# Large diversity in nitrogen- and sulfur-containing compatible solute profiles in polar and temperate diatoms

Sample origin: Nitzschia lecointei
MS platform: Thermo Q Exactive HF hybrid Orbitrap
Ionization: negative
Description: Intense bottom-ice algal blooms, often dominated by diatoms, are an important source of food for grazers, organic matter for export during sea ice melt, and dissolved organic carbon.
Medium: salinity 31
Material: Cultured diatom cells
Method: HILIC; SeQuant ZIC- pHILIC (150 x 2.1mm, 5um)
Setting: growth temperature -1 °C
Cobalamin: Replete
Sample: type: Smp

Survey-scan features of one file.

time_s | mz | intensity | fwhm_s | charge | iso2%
494 | 92.049 | 1.4e5 | 14 | - | -
494 | 187.097 | 1.2e5 | 9 | - | -
494 | 141.001 | 9.4e4 | 7 | - | -
495 | 333.997 | 9.3e4 | 10 | - | -
496 | 61.002 | 4.4e5 | 5 | - | -
496 | 312.015 | 2.3e5 | 17 | - | -
496 | 313.007 | 2.2e5 | 30 | - | -
496 | 214.081 | 1.7e5 | 8 | - | -
496 | 334.989 | 1.5e5 | 31 | - | -
496 | 188.093 | 1.3e5 | 21 | - | -
496 | 115.075 | 1.2e5 | 61 | - | -
496 | 172.830 | 1.1e5 | 9 | - | -
497 | 74.024 | 1.2e5 | 41 | - | -
497 | 325.185 | 1.2e5 | 42 | - | -
498 | 168.836 | 1.2e5 | 11 | - | -
499 | 194.906 | 1.8e5 | 15 | - | -
499 | 87.044 | 1.2e5 | 19 | - | -
500 | 156.016 | 1.2e5 | 8 | - | -
500 | 175.062 | 9.2e4 | 12 | - | -
501 | 61.000 | 5.9e5 | 6 | - | -
501 | 330.920 | 1.6e5 | 11 | - | -
501 | 101.060 | 1.5e5 | 34 | - | -
502 | 60.967 | 2.9e5 | 14 | - | -
502 | 510.985 | 1.2e5 | 24 | - | -
502 | 61.010 | 9.9e4 | 19 | - | -
502 | 390.952 | 7.8e4 | 16 | - | -
503 | 210.931 | 1.8e5 | 34 | - | -
503 | 199.170 | 9.8e4 | 18 | - | -
504 | 227.482 | 1.8e5 | 37 | - | -
505 | 60.947 | 1.9e5 | 28 | - | -
505 | 258.976 | 1.5e5 | 19 | - | -
505 | 256.237 | 9.6e4 | 22 | - | -
505 | 155.037 | 1.6e5 | 16 | - | -
507 | 135.894 | 6.3e5 | 34 | - | -
507 | 82.040 | 2.4e5 | 6 | - | -
507 | 65.997 | 2.4e5 | 21 | - | -
507 | 68.013 | 2.3e5 | 9 | - | -
507 | 81.045 | 2.0e5 | 32 | - | -
507 | 99.019 | 1.5e5 | 14 | - | -
507 | 111.055 | 1.4e5 | 8 | - | -
